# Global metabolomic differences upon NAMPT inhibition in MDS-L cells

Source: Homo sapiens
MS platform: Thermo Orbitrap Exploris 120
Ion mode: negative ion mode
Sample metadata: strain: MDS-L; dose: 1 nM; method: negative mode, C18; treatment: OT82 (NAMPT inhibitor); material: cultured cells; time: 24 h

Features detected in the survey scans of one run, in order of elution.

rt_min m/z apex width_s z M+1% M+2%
2.13 315.197 9.6e4 1 - - -
2.13 813.472 9.6e4 2 - - -
2.13 795.550 8.8e4 11 1 70 -
2.13 429.191 6.4e4 2 - - -
2.13 393.374 6.1e4 2 - - -
2.13 535.275 5.7e4 5 - - -
2.13 381.260 5.4e4 3 - - -
2.13 227.202 1.4e5 5 - - -
2.13 738.508 1.2e5 11 - - -
2.13 341.233 1.2e5 2 - - -
2.13 497.168 9.6e4 7 - - -
2.13 146.908 9.4e4 16 - - -
2.13 384.178 7.3e4 2 - - -
2.13 842.591 7.3e4 7 - - -
2.13 95.025 6.4e4 3 - - -
2.13 253.217 5.7e4 4 - - -
2.13 253.145 5.5e4 2 - - -
2.13 329.197 4.5e4 1 - - -
2.14 256.236 1.4e5 6 - - -
2.14 325.079 1.4e5 1 - - -
2.14 243.160 1.4e5 4 - - -
2.14 861.549 1.1e5 12 1 73 -
2.14 313.129 5.5e4 2 - - -
2.14 765.527 5.0e4 5 - - -
2.14 325.257 4.9e4 2 - - -
2.14 249.150 2.3e5 1 - - -
2.14 835.533 2.1e5 11 - - -
2.14 716.524 1.9e5 9 - - -
2.14 416.022 1.1e5 2 - - -
2.14 251.060 1.0e5 2 - - -
2.14 199.098 7.3e4 6 - - -
2.14 168.989 5.8e4 3 - - -
2.14 137.036 5.7e4 2 - - -
2.15 285.207 3.5e5 3 1 22 -
2.15 219.103 1.8e5 1 - - -
2.15 339.236 1.7e5 12 - - -
2.15 357.207 1.3e5 1 - - -
2.15 367.358 9.5e4 5 - - -
2.15 428.184 8.9e4 2 - - -
2.15 428.312 7.7e4 2 - - -
2.15 378.301 6.2e4 5 - - -
2.15 199.134 5.6e4 6 - - -
2.15 850.558 5.6e4 3 - - -
2.15 751.548 5.1e4 5 - - -
2.15 371.244 2.1e5 2 - - -
2.15 359.262 1.0e5 11 - - -
2.15 297.207 8.6e4 4 - - -
2.15 418.271 5.5e4 2 - - -
2.15 525.310 4.5e4 2 - - -
2.15 448.175 2.0e5 2 - - -
2.15 421.263 1.5e5 13 - - -
2.15 435.278 1.4e5 12 - - -
2.15 299.223 1.3e5 2 - - -
2.15 535.413 8.2e4 3 - - -
2.15 549.290 8.2e4 11 - - -
2.15 465.168 5.7e4 2 - - -
2.16 241.181 3.7e5 6 - - -
2.16 367.161 3.5e5 12 - - -
2.16 225.111 2.4e5 2 - - -
2.16 479.118 1.6e5 11 - - -
2.16 404.292 1.4e5 11 - - -
2.16 565.396 1.3e5 2 - - -
2.16 405.268 1.3e5 10 - - -
2.16 327.218 1.1e5 11 - - -
2.16 616.462 1.1e5 1 - - -
2.16 404.328 9.5e4 8 - - -
2.16 363.185 8.6e4 5 - - -
2.16 387.275 8.3e4 7 - - -
2.16 541.305 8.3e4 2 - - -
2.16 677.449 7.9e4 5 - - -
2.16 914.585 7.0e4 8 - - -
2.16 481.302 6.9e4 6 - - -
2.16 842.589 4.9e4 3 - - -
2.16 421.299 1.6e5 10 - - -
2.16 481.115 1.1e5 4 - - -
2.16 160.038 1.0e5 9 - - -
2.16 369.265 5.9e4 3 - - -
2.16 118.970 5.7e4 3 - - -
2.16 399.252 5.7e4 5 - - -
2.17 413.166 1.6e5 6 - - -
2.17 604.462 1.0e5 1 - - -
2.17 631.516 9.4e4 2 - - -
2.17 587.238 8.6e4 6 - - -
2.17 159.030 5.2e4 2 - - -
2.17 371.138 3.9e5 13 - - -
2.17 417.268 2.5e5 13 - - -
2.17 343.267 2.2e5 9 1 21 -
2.17 132.900 2.0e5 7 - - -
2.17 579.357 1.8e5 6 - - -
2.17 687.578 1.1e5 3 - - -
2.17 219.088 8.7e4 12 - - -
2.17 545.264 8.0e4 10 - - -
2.17 395.239 7.8e4 4 - - -
2.17 154.063 6.6e4 1 - - -
2.17 257.139 5.0e4 2 - - -
2.18 352.202 3.8e5 10 - - -
2.18 443.196 3.7e5 13 1 23 -
2.18 357.123 3.6e5 12 - - -
2.18 509.261 2.3e5 9 - - -
2.18 169.123 2.0e5 4 - - -
2.18 353.207 1.9e5 5 - - -
2.18 167.144 1.5e5 2 - - -
2.18 381.195 1.4e5 6 - - -
2.18 407.283 1.3e5 9 - - -
2.18 137.892 1.2e5 8 - - -
2.18 387.239 1.0e5 3 - - -
2.18 476.193 1.0e5 2 - - -
2.18 654.360 6.2e4 2 - - -
2.18 243.087 5.6e4 2 - - -
2.18 521.259 5.6e4 5 - - -
2.18 349.091 5.2e4 4 - - -
2.18 277.181 3.0e5 1 - - -
2.18 357.247 2.6e5 15 - - -
2.18 469.293 1.9e5 14 - - -
2.18 253.181 1.8e5 1 - - -
2.18 597.368 1.7e5 5 - - -
2.18 521.219 1.3e5 5 - - -
2.18 489.147 1.2e5 6 - - -
2.18 498.263 1.1e5 2 - - -
2.18 243.124 1.0e5 1 - - -
2.18 768.532 9.8e4 13 - - -
2.18 405.286 9.7e4 5 - - -
2.18 199.098 9.6e4 3 - - -
2.18 653.358 9.0e4 5 - - -
2.18 455.276 8.7e4 11 - - -
2.18 242.184 8.3e4 2 - - -
2.18 229.108 8.2e4 4 - - -
2.18 431.176 8.1e4 3 - - -
2.18 161.100 5.7e4 2 - - -
2.19 194.082 2.3e5 3 - - -
2.19 451.291 2.0e5 9 - - -
2.19 392.317 1.9e5 14 - - -
2.19 617.482 1.6e5 2 - - -
2.19 503.163 1.3e5 12 - - -
2.19 281.249 1.1e5 9 - - -
2.19 367.168 1.1e5 9 - - -
2.19 289.087 1.0e5 2 - - -
2.19 506.137 9.9e4 7 - - -
2.19 438.253 9.7e4 6 - - -
2.19 561.437 8.0e4 2 - - -
2.19 307.078 6.5e4 2 - - -
2.19 377.273 5.6e4 3 - - -
2.19 301.129 4.1e4 2 - - -
2.19 455.267 1.5e5 13 - - -
2.19 430.182 1.2e5 6 - - -
2.19 423.145 8.0e4 5 - - -
2.19 794.583 5.5e4 2 - - -
2.19 845.612 4.6e4 1 - - -
2.20 527.253 1.2e5 22 - - -
2.20 155.071 6.1e4 1 - - -
2.20 391.270 6.0e4 2 - - -
2.20 121.944 4.8e4 1 - - -
2.20 531.248 4.7e4 2 - - -
2.21 418.344 2.0e5 10 - - -
2.21 361.278 1.8e5 11 - - -
2.21 611.402 1.6e5 4 - - -
2.21 94.925 1.1e5 2 - - -
2.21 751.548 7.2e4 2 - - -
2.21 403.325 3.6e5 8 - - -
2.21 311.223 3.3e5 2 - - -
2.21 426.877 3.2e5 1 - - -
2.21 348.203 3.1e5 3 - - -
2.21 405.304 2.2e5 7 - - -
2.21 318.905 2.1e5 1 - - -
2.21 488.895 2.0e5 1 - - -
2.21 432.868 1.9e5 1 - - -
2.21 490.892 1.9e5 1 - - -
2.21 354.203 1.1e5 2 - - -
2.21 387.294 9.4e4 6 - - -
2.21 214.833 7.5e4 2 - - -
2.21 510.263 7.5e4 2 - - -
2.21 486.898 7.3e4 1 - - -
2.21 95.025 7.0e4 3 - - -
2.21 73.030 6.8e4 5 - - -
2.21 280.931 6.5e4 1 - - -
2.21 134.047 6.5e4 3 - - -
2.21 253.145 4.9e4 1 - - -
2.22 426.188 2.8e5 16 - - -
2.22 316.908 1.6e5 2 - - -
2.22 474.879 1.5e5 1 - - -
2.22 464.850 1.4e5 1 - - -
2.22 474.388 1.3e5 2 - - -
2.22 320.902 1.1e5 2 - - -
2.22 343.249 7.5e4 2 - - -
2.22 115.076 7.3e4 2 - - -
2.22 391.288 3.9e5 3 - - -
2.22 351.231 2.6e5 1 - - -
2.22 422.150 1.5e5 12 - - -
2.22 155.874 1.4e5 9 - - -
2.22 167.837 1.3e5 3 - - -
2.22 284.268 1.1e5 12 - - -
2.22 153.869 8.0e4 4 - - -
2.22 217.854 6.7e4 2 - - -
2.23 641.358 3.7e5 2 1 36 -
2.23 731.568 3.7e5 2 1 48 -
2.23 135.895 3.5e5 7 - - -
2.23 623.347 3.0e5 3 1 49 -
2.23 136.863 2.8e5 1 - - -
2.23 293.153 2.2e5 1 - - -
2.23 342.153 2.2e5 2 1 23 -
